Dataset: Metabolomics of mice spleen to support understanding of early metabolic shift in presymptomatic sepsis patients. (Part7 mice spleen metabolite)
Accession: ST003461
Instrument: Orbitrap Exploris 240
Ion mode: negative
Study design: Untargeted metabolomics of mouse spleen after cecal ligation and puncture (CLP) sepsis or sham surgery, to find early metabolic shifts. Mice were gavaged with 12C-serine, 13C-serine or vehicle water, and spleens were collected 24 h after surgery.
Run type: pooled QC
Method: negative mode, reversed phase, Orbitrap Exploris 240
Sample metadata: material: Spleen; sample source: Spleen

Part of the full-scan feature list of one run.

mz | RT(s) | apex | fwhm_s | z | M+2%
199.134 | 463 | 1.5e5 | 3 | - | -
173.118 | 463 | 7.4e4 | 4 | - | -
433.104 | 463 | 6.8e4 | 3 | - | -
127.870 | 464 | 3.5e5 | 15 | - | -
403.945 | 464 | 3.3e5 | 4 | 1 | 54
298.047 | 464 | 1.5e5 | 3 | - | -
426.952 | 464 | 9.9e4 | 3 | - | -
299.044 | 464 | 8.5e4 | 3 | - | -
411.979 | 464 | 7.7e4 | 3 | - | -
223.028 | 464 | 7.0e4 | 3 | - | -
315.058 | 464 | 6.5e4 | 5 | - | -
281.027 | 465 | 1.5e5 | 3 | - | -
416.207 | 466 | 1.3e5 | 3 | - | -
316.948 | 466 | 1.0e5 | 85 | - | -
329.234 | 466 | 5.5e4 | 5 | - | -
102.932 | 467 | 6.8e4 | 5 | - | -
459.980 | 467 | 2.4e5 | 3 | - | -
253.145 | 467 | 1.1e5 | 3 | - | -
449.951 | 467 | 7.4e4 | 3 | - | -
610.810 | 469 | 5.7e4 | 20 | - | -
427.990 | 469 | 1.5e5 | 3 | - | -
321.983 | 469 | 9.4e4 | 3 | - | -
239.060 | 469 | 6.3e4 | 3 | - | -
381.987 | 470 | 4.2e5 | 3 | 1 | -
451.970 | 470 | 2.8e5 | 3 | - | -
371.958 | 470 | 2.0e5 | 3 | - | -
363.924 | 470 | 1.8e5 | 3 | - | -
370.003 | 470 | 1.6e5 | 3 | - | -
355.029 | 470 | 1.2e5 | 3 | - | -
365.922 | 470 | 1.2e5 | 3 | - | -
447.981 | 470 | 1.1e5 | 3 | - | -
400.972 | 470 | 1.0e5 | 3 | - | -
484.915 | 470 | 7.8e4 | 3 | - | -
386.931 | 470 | 7.5e4 | 3 | - | -
129.976 | 471 | 9.3e4 | 104 | - | -
102.934 | 471 | 7.2e4 | 28 | - | -
530.867 | 471 | 7.1e4 | 79 | - | -
676.797 | 471 | 7.0e4 | 76 | - | -
476.776 | 471 | 1.8e5 | 92 | - | -
229.145 | 471 | 1.2e5 | 3 | - | -
447.135 | 471 | 7.5e4 | 3 | - | -
384.935 | 473 | 6.1e4 | 58 | - | -
622.707 | 473 | 5.9e4 | 12 | - | -
223.902 | 474 | 8.4e4 | 16 | - | -
315.182 | 474 | 8.4e4 | 3 | - | -
488.238 | 475 | 3.4e5 | 3 | - | -
459.980 | 475 | 9.8e4 | 3 | - | -
688.753 | 476 | 6.8e4 | 72 | - | -
219.951 | 476 | 8.4e4 | 21 | - | -
792.690 | 478 | 9.8e4 | 72 | - | -
407.169 | 478 | 9.5e4 | 3 | - | -
223.134 | 478 | 7.5e4 | 3 | - | -
428.070 | 478 | 2.6e5 | 3 | - | -
438.099 | 478 | 2.0e5 | 3 | - | -
418.041 | 478 | 1.1e5 | 3 | - | -
239.067 | 478 | 1.0e5 | 3 | - | -
180.067 | 478 | 7.9e4 | 3 | - | -
411.881 | 478 | 7.1e4 | 37 | - | -
102.934 | 478 | 6.9e4 | 7 | - | -
430.067 | 478 | 6.9e4 | 3 | - | -
420.038 | 478 | 6.1e4 | 3 | - | -
435.206 | 480 | 1.0e5 | 3 | - | -
239.129 | 481 | 2.9e5 | 3 | - | -
195.139 | 481 | 8.2e4 | 3 | - | -
362.941 | 481 | 6.7e4 | 59 | - | -
331.249 | 482 | 3.0e5 | 3 | - | -
473.996 | 482 | 1.7e5 | 7 | - | -
429.988 | 483 | 2.2e5 | 3 | - | -
419.959 | 483 | 1.8e5 | 3 | - | -
243.160 | 483 | 1.8e5 | 3 | - | -
194.082 | 483 | 8.7e4 | 3 | - | -
401.992 | 483 | 6.5e4 | 3 | - | -
412.192 | 485 | 9.5e4 | 5 | - | -
384.161 | 486 | 2.0e5 | 13 | 1 | -
682.150 | 486 | 1.1e5 | 3 | 1 | -
219.951 | 486 | 1.1e5 | 28 | - | -
435.206 | 486 | 1.0e5 | 3 | - | -
646.189 | 486 | 9.6e4 | 3 | 1 | -
601.324 | 486 | 9.3e4 | 3 | - | -
487.994 | 486 | 5.9e4 | 5 | - | -
390.044 | 486 | 3.2e5 | 3 | - | -
380.015 | 486 | 2.4e5 | 3 | - | -
334.010 | 486 | 1.6e5 | 3 | - | -
382.012 | 486 | 9.2e4 | 3 | - | -
369.986 | 486 | 6.4e4 | 3 | - | -
344.038 | 487 | 1.3e5 | 3 | - | -
227.165 | 487 | 1.2e5 | 4 | - | -
336.025 | 487 | 1.0e5 | 3 | - | -
362.049 | 487 | 9.4e4 | 3 | - | -
394.085 | 487 | 9.0e4 | 3 | - | -
102.934 | 487 | 7.0e4 | 13 | - | -
346.054 | 488 | 1.6e5 | 4 | - | -
326.903 | 488 | 4.2e5 | 96 | - | -
411.305 | 488 | 1.0e5 | 3 | - | -
446.906 | 488 | 6.0e4 | 59 | - | -
540.822 | 490 | 2.6e5 | 76 | - | -
310.931 | 490 | 8.8e4 | 73 | - | -
242.944 | 490 | 1.7e5 | 76 | - | -
593.796 | 492 | 5.7e4 | 44 | - | -
195.874 | 493 | 8.6e4 | 59 | - | -
472.834 | 494 | 5.0e5 | 86 | - | -
618.764 | 494 | 2.0e5 | 85 | - | -
213.873 | 494 | 8.3e4 | 55 | - | -
194.082 | 494 | 3.3e5 | 3 | - | -
608.809 | 494 | 1.4e5 | 80 | - | -
102.933 | 494 | 6.8e4 | 4 | - | -
396.891 | 495 | 8.8e4 | 78 | - | -
119.908 | 496 | 2.3e5 | 60 | - | -
223.901 | 496 | 1.2e5 | 24 | - | -
470.979 | 496 | 2.6e5 | 3 | 1 | -
524.849 | 496 | 1.1e5 | 60 | - | -
592.837 | 496 | 7.3e4 | 59 | - | -
536.805 | 496 | 6.4e4 | 40 | - | -
394.890 | 497 | 4.4e5 | 90 | - | -
456.006 | 497 | 1.7e5 | 3 | - | -
160.842 | 497 | 1.6e5 | 66 | - | -
525.989 | 497 | 1.3e5 | 3 | - | -
462.878 | 497 | 9.5e4 | 94 | - | -
602.793 | 497 | 9.1e4 | 61 | - | -
670.780 | 497 | 7.1e4 | 41 | - | -
444.022 | 497 | 7.0e4 | 3 | - | -
429.048 | 497 | 6.7e4 | 3 | - | -
622.761 | 498 | 6.0e4 | 50 | - | -
197.890 | 498 | 1.2e5 | 70 | - | -
598.854 | 498 | 5.6e4 | 39 | - | -
275.906 | 499 | 6.6e4 | 70 | - | -
526.851 | 499 | 5.7e4 | 53 | - | -
279.906 | 500 | 2.0e5 | 57 | - | -
456.862 | 500 | 1.3e5 | 73 | - | -
303.913 | 500 | 1.3e5 | 57 | - | -
586.818 | 500 | 5.8e4 | 60 | - | -
378.918 | 501 | 1.1e5 | 70 | - | -
189.858 | 502 | 5.7e4 | 49 | - | -
243.890 | 503 | 1.9e5 | 66 | - | -
187.861 | 503 | 8.6e4 | 41 | - | -
226.900 | 503 | 8.6e4 | 59 | - | -
192.993 | 504 | 3.5e5 | 66 | - | -
223.901 | 504 | 1.1e5 | 13 | - | -
343.260 | 505 | 2.8e5 | 3 | 1 | -
207.976 | 505 | 6.2e4 | 57 | - | -
102.934 | 505 | 8.0e4 | 14 | - | -
209.923 | 505 | 6.7e4 | 39 | - | -
310.857 | 505 | 5.7e4 | 31 | - | -
328.213 | 506 | 1.7e5 | 3 | - | -
129.867 | 506 | 1.3e5 | 57 | - | -
219.951 | 506 | 8.4e4 | 9 | - | -
286.051 | 506 | 6.6e4 | 3 | - | -
388.874 | 507 | 1.4e5 | 66 | - | -
299.234 | 508 | 8.7e4 | 3 | - | -
406.847 | 508 | 6.8e4 | 74 | - | -
514.894 | 508 | 6.0e4 | 24 | - | -
239.067 | 509 | 3.8e5 | 3 | 1 | -
161.850 | 509 | 1.2e5 | 49 | - | -
470.838 | 509 | 7.5e4 | 66 | - | -
488.091 | 509 | 6.4e4 | 3 | - | -
473.836 | 509 | 8.3e4 | 76 | - | -
136.902 | 509 | 7.3e4 | 42 | - | -
205.014 | 509 | 6.7e4 | 56 | - | -
271.893 | 510 | 6.3e4 | 60 | - | -
387.286 | 510 | 5.7e4 | 3 | - | -
103.920 | 510 | 5.6e4 | 61 | - | -
401.123 | 511 | 9.2e4 | 3 | - | -
615.042 | 511 | 5.5e4 | 3 | - | -
205.840 | 511 | 2.6e5 | 51 | - | -
333.135 | 511 | 2.0e5 | 3 | - | -
350.125 | 511 | 1.4e5 | 3 | - | -
517.968 | 511 | 1.2e5 | 3 | - | -
193.857 | 511 | 6.7e4 | 38 | - | -
170.910 | 511 | 5.6e4 | 41 | - | -
214.867 | 512 | 1.2e5 | 51 | - | -
236.929 | 512 | 1.2e5 | 69 | - | -
102.934 | 512 | 7.6e4 | 7 | - | -
173.909 | 512 | 7.3e4 | 40 | - | -
307.856 | 513 | 2.5e5 | 73 | - | -
207.968 | 513 | 5.5e4 | 55 | - | -
207.837 | 513 | 2.8e5 | 51 | - | -
240.872 | 513 | 1.3e5 | 52 | - | -
453.787 | 513 | 6.5e4 | 75 | - | -
235.858 | 513 | 5.6e4 | 32 | - | -
234.924 | 514 | 4.7e5 | 57 | - | -
183.848 | 514 | 1.6e5 | 59 | - | -
158.908 | 515 | 2.1e5 | 57 | - | -
365.140 | 515 | 1.4e5 | 9 | 1 | -
216.864 | 515 | 8.8e4 | 41 | - | -
375.843 | 515 | 6.2e4 | 69 | - | -
169.925 | 515 | 2.4e5 | 57 | - | -
159.897 | 515 | 1.3e5 | 57 | - | -
382.131 | 515 | 5.5e4 | 7 | - | -
150.877 | 516 | 1.3e5 | 51 | - | -
223.901 | 516 | 1.1e5 | 9 | - | -
233.861 | 516 | 1.0e5 | 42 | - | -
247.902 | 516 | 8.7e4 | 49 | - | -
219.951 | 516 | 8.6e4 | 16 | - | -
325.833 | 516 | 6.1e4 | 32 | - | -
148.879 | 517 | 3.9e5 | 57 | - | -
142.914 | 517 | 2.6e5 | 56 | - | -
289.934 | 517 | 2.3e5 | 58 | - | -
143.935 | 517 | 1.8e5 | 68 | - | -
252.916 | 517 | 1.7e5 | 57 | - | -
219.863 | 517 | 1.6e5 | 56 | - | -
228.846 | 517 | 1.5e5 | 49 | - | -
91.912 | 517 | 1.5e5 | 57 | - | -
238.937 | 517 | 1.4e5 | 30 | - | -
163.847 | 517 | 1.2e5 | 50 | - | -
114.918 | 517 | 1.0e5 | 57 | - | -
200.859 | 517 | 8.9e4 | 4 | - | -
212.911 | 517 | 8.6e4 | 17 | - | -
281.903 | 517 | 8.1e4 | 23 | - | -
191.860 | 517 | 7.2e4 | 35 | - | -
241.914 | 517 | 6.8e4 | 16 | - | -
312.837 | 517 | 5.6e4 | 5 | - | -
101.941 | 517 | 3.0e5 | 72 | - | -
443.831 | 517 | 1.2e5 | 76 | - | -
123.878 | 517 | 1.1e5 | 49 | - | -
122.894 | 517 | 9.8e4 | 55 | - | -
724.703 | 517 | 6.7e4 | 32 | - | -
190.933 | 517 | 5.9e4 | 65 | - | -
465.787 | 517 | 5.8e4 | 53 | - | -
253.919 | 518 | 1.7e5 | 76 | - | -
404.846 | 518 | 1.5e5 | 90 | - | -
213.915 | 519 | 4.2e5 | 64 | - | -
248.904 | 519 | 3.1e5 | 62 | - | -
123.902 | 519 | 2.1e5 | 67 | - | -
245.887 | 519 | 8.4e4 | 45 | - | -
271.929 | 519 | 7.4e4 | 74 | - | -
174.908 | 519 | 6.5e4 | 50 | - | -
184.856 | 519 | 5.7e4 | 24 | - | -
283.856 | 519 | 5.6e4 | 30 | - | -
433.128 | 519 | 5.6e4 | 8 | - | -
224.896 | 519 | 4.6e5 | 57 | - | -
201.889 | 519 | 4.0e5 | 57 | - | -
226.892 | 519 | 1.8e5 | 51 | - | -
222.950 | 519 | 8.4e4 | 31 | - | -
238.875 | 520 | 3.2e5 | 55 | - | -
223.901 | 520 | 1.1e5 | 11 | - | -
228.908 | 520 | 6.7e4 | 38 | - | -
297.827 | 520 | 6.2e4 | 70 | - | -
197.902 | 520 | 6.0e4 | 11 | - | -
133.907 | 521 | 1.6e5 | 58 | - | -
186.904 | 521 | 1.4e5 | 40 | - | -
180.906 | 521 | 8.2e4 | 41 | - | -
656.715 | 521 | 7.4e4 | 45 | - | -
121.905 | 521 | 6.9e4 | 62 | - | -
151.884 | 521 | 7.3e4 | 97 | - | -
313.239 | 522 | 2.2e5 | 3 | - | -
128.878 | 522 | 1.2e5 | 81 | - | -
458.161 | 522 | 1.1e5 | 3 | - | -
448.132 | 522 | 8.9e4 | 3 | - | -
316.875 | 522 | 8.2e4 | 34 | - | -
210.867 | 522 | 6.2e4 | 66 | - | -
316.801 | 522 | 6.2e4 | 39 | - | -
216.883 | 522 | 5.6e4 | 58 | - | -
293.885 | 523 | 1.0e5 | 49 | - | -
488.829 | 523 | 7.6e4 | 64 | - | -
230.843 | 523 | 9.6e4 | 48 | - | -
471.837 | 523 | 6.3e4 | 26 | - | -
203.886 | 525 | 2.4e5 | 57 | - | -
157.899 | 525 | 2.3e5 | 52 | - | -
242.887 | 525 | 9.1e4 | 36 | - | -
209.834 | 525 | 8.5e4 | 49 | - | -
164.836 | 525 | 5.8e4 | 62 | - | -
302.912 | 526 | 5.8e4 | 18 | - | -
412.192 | 527 | 9.2e4 | 5 | - | -
219.951 | 527 | 8.6e4 | 3 | - | -
385.164 | 527 | 5.9e4 | 4 | - | -
171.947 | 527 | 5.7e4 | 38 | - | -
403.953 | 528 | 2.5e5 | 5 | - | -
559.176 | 528 | 2.5e5 | 5 | 1 | -
615.268 | 528 | 2.4e5 | 5 | 1 | -
569.206 | 528 | 1.8e5 | 5 | - | -
188.941 | 528 | 1.7e5 | 6 | - | -
793.136 | 528 | 1.2e5 | 4 | - | -
203.087 | 528 | 9.7e4 | 7 | - | -
392.907 | 528 | 9.5e4 | 7 | - | -
110.976 | 528 | 9.5e4 | 6 | - | -
376.891 | 528 | 9.4e4 | 11 | - | -
300.920 | 528 | 7.9e4 | 8 | - | -
562.180 | 528 | 6.3e4 | 3 | - | -
695.137 | 528 | 6.3e4 | 4 | 1 | -
661.160 | 528 | 6.2e4 | 3 | - | -
572.146 | 528 | 6.2e4 | 4 | - | -
625.223 | 528 | 5.2e5 | 5 | 1 | 29
540.234 | 528 | 4.8e5 | 4 | 1 | 12
657.161 | 528 | 4.5e5 | 3 | 1 | 28
552.234 | 528 | 4.3e5 | 3 | 1 | 41
912.507 | 528 | 3.9e5 | 3 | 1 | 46
693.211 | 528 | 3.1e5 | 5 | 1 | 30
559.237 | 528 | 3.0e5 | 5 | 1 | 31
421.227 | 528 | 2.3e5 | 5 | - | -
624.215 | 528 | 1.8e5 | 5 | - | -
527.276 | 528 | 1.7e5 | 4 | - | -
620.223 | 528 | 1.5e5 | 4 | - | -
265.148 | 528 | 1.5e5 | 5 | - | -
565.239 | 528 | 1.5e5 | 4 | - | -
703.166 | 528 | 1.3e5 | 3 | 1 | 54
494.228 | 528 | 1.1e5 | 3 | - | -
217.953 | 528 | 9.0e4 | 7 | - | -
566.242 | 528 | 8.8e4 | 3 | - | -
615.194 | 528 | 8.2e4 | 5 | - | -
293.178 | 528 | 7.5e4 | 4 | - | -
573.218 | 528 | 7.3e4 | 5 | - | -
669.160 | 528 | 7.2e4 | 3 | - | -
755.181 | 528 | 6.9e4 | 3 | - | -
455.313 | 528 | 6.5e4 | 3 | - | -
509.235 | 528 | 5.8e4 | 3 | - | -
186.934 | 528 | 5.6e4 | 7 | - | -
579.218 | 529 | 3.2e5 | 5 | 1 | -
541.264 | 529 | 3.1e5 | 5 | 1 | 55
725.149 | 529 | 2.6e5 | 4 | 1 | -
923.543 | 529 | 2.5e5 | 3 | 1 | -
410.299 | 529 | 2.4e5 | 3 | - | -
609.251 | 529 | 1.9e5 | 5 | 1 | -
501.201 | 529 | 1.9e5 | 3 | - | -
456.304 | 529 | 1.9e5 | 3 | - | -
913.587 | 529 | 1.6e5 | 3 | 1 | -
761.198 | 529 | 1.5e5 | 5 | - | -
496.284 | 529 | 1.4e5 | 3 | - | -
136.863 | 529 | 1.3e5 | 5 | - | -
469.265 | 529 | 1.2e5 | 3 | - | -
598.240 | 529 | 1.1e5 | 3 | - | -
113.989 | 529 | 1.1e5 | 6 | - | -
715.200 | 529 | 1.1e5 | 4 | 1 | -
677.238 | 529 | 1.0e5 | 5 | - | -
692.203 | 529 | 9.7e4 | 5 | - | -
687.193 | 529 | 8.7e4 | 5 | - | -
647.132 | 529 | 8.4e4 | 3 | - | -
655.166 | 529 | 7.9e4 | 3 | - | -
593.273 | 529 | 7.9e4 | 3 | - | -
611.155 | 529 | 7.4e4 | 3 | - | -
569.306 | 529 | 7.1e4 | 3 | - | -
555.196 | 529 | 6.7e4 | 3 | - | -
530.205 | 529 | 6.4e4 | 3 | - | -
495.267 | 529 | 5.9e4 | 3 | - | -
633.226 | 529 | 5.9e4 | 4 | - | -
574.145 | 529 | 5.8e4 | 4 | - | -
102.949 | 530 | 4.1e5 | 323 | - | -
255.929 | 530 | 1.4e5 | 7 | - | -
647.205 | 530 | 1.2e5 | 5 | - | -
455.188 | 530 | 9.1e4 | 5 | - | -
544.204 | 530 | 8.7e4 | 5 | - | -
570.211 | 530 | 8.0e4 | 5 | - | -
683.256 | 530 | 7.9e4 | 5 | - | -
442.166 | 530 | 7.2e4 | 4 | - | -
561.175 | 530 | 6.8e4 | 5 | - | -
540.166 | 530 | 6.0e4 | 4 | - | -
683.179 | 530 | 5.5e4 | 3 | - | -
393.250 | 530 | 1.0e5 | 3 | - | -
92.920 | 530 | 7.8e4 | 16 | - | -
446.162 | 531 | 1.9e5 | 3 | - | -
436.132 | 531 | 1.7e5 | 3 | 1 | -
394.152 | 532 | 9.4e4 | 3 | - | -
445.149 | 532 | 9.3e4 | 3 | - | -
377.161 | 532 | 9.3e4 | 3 | - | -
219.951 | 536 | 9.3e4 | 7 | - | -
544.998 | 536 | 1.8e5 | 3 | 1 | -
530.025 | 536 | 1.5e5 | 3 | 1 | -
511.963 | 536 | 1.0e5 | 3 | - | -
600.008 | 536 | 8.6e4 | 3 | - | -
518.041 | 536 | 7.3e4 | 3 | - | -
513.960 | 536 | 6.8e4 | 3 | - | -
223.901 | 537 | 1.2e5 | 12 | - | -
525.087 | 538 | 9.8e4 | 6 | - | -
661.062 | 538 | 7.5e4 | 7 | - | -
379.156 | 538 | 2.8e5 | 7 | 1 | -
447.144 | 538 | 1.0e5 | 7 | 1 | -
457.099 | 538 | 8.8e4 | 7 | - | -
593.074 | 538 | 6.1e4 | 7 | - | -
396.147 | 540 | 1.1e5 | 5 | - | -
102.934 | 543 | 8.5e4 | 38 | - | -
408.101 | 544 | 2.3e5 | 4 | - | -
418.130 | 544 | 1.3e5 | 3 | - | -
398.072 | 544 | 1.1e5 | 4 | - | -
223.901 | 544 | 1.0e5 | 9 | - | -
400.069 | 544 | 7.9e4 | 3 | - | -
431.107 | 544 | 6.4e4 | 3 | - | -
219.951 | 544 | 8.9e4 | 5 | - | -
489.175 | 544 | 5.9e4 | 3 | - | -
421.188 | 544 | 5.5e4 | 3 | - | -
393.250 | 545 | 3.8e5 | 5 | 1 | -
459.139 | 545 | 2.6e5 | 3 | 1 | -
482.138 | 545 | 1.4e5 | 5 | - | -
550.125 | 545 | 8.7e4 | 4 | - | -
434.137 | 545 | 6.2e4 | 4 | - | -
510.083 | 545 | 5.7e4 | 3 | - | -
495.115 | 546 | 3.0e5 | 4 | 1 | 40
514.148 | 546 | 1.6e5 | 5 | - | -
367.906 | 546 | 1.1e5 | 11 | - | -
508.086 | 546 | 8.3e4 | 4 | - | -
455.188 | 546 | 6.9e4 | 6 | - | -
476.104 | 546 | 5.8e4 | 4 | - | -
383.221 | 546 | 5.5e4 | 3 | - | -
443.332 | 549 | 1.9e5 | 4 | - | -
532.220 | 549 | 1.1e5 | 3 | - | -
542.249 | 549 | 7.8e4 | 3 | - | -
489.214 | 551 | 1.6e5 | 4 | 1 | -
506.205 | 551 | 1.2e5 | 4 | - | -
223.901 | 551 | 1.1e5 | 11 | - | -
557.202 | 551 | 9.8e4 | 4 | - | -
416.150 | 551 | 6.0e4 | 6 | - | -
123.902 | 553 | 2.1e5 | 29 | - | -
